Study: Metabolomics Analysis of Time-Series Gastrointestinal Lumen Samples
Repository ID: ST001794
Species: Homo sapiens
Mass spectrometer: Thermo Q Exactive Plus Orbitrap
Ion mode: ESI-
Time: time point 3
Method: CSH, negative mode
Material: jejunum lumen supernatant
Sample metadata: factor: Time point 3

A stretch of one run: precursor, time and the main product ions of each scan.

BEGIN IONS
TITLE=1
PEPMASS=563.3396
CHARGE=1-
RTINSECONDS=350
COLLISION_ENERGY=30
493.262 100
563.339 4
END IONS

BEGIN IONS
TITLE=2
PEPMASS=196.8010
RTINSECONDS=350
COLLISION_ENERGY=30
112.112 75
152.041 78
176.928 86
178.923 100
END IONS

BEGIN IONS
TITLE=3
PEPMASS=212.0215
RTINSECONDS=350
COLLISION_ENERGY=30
92.049 35
134.027 5
136.042 24
141.000 34
146.096 50
148.112 100
156.011 23
212.025 5
END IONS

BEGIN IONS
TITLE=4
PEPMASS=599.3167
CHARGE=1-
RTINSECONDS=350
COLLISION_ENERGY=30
222.784 13
317.224 13
493.261 100
563.339 25
572.063 12
END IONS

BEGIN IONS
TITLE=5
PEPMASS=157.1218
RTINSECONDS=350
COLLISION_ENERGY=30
75.007 10
92.049 4
93.052 12
98.938 17
113.096 3
113.925 66
157.122 100
END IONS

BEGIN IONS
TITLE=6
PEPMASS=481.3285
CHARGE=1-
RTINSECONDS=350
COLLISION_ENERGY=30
93.948 77
94.607 74
119.478 69
156.635 80
201.366 100
391.235 82
END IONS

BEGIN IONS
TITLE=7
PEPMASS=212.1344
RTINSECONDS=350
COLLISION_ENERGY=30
92.049 34
134.027 6
136.042 27
141.000 38
146.096 54
148.112 100
156.011 27
END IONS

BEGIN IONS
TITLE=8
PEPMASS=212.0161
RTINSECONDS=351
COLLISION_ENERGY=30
92.049 32
134.027 5
136.042 21
141.000 32
146.096 42
148.112 100
156.011 20
END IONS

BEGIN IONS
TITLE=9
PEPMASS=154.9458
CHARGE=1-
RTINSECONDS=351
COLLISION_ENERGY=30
71.335 1
72.991 2
81.294 1
88.630 1
94.469 1
141.258 1
154.946 100
END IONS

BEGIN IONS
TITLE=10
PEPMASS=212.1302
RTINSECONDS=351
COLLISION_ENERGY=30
92.049 32
134.026 6
136.042 23
141.000 34
146.096 47
148.112 100
156.011 20
END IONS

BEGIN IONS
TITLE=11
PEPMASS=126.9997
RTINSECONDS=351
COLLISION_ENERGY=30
80.303 80
93.814 91
121.905 100
END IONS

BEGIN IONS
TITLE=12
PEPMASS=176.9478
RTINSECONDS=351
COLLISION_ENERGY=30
94.979 11
156.941 100
158.938 9
176.948 20
END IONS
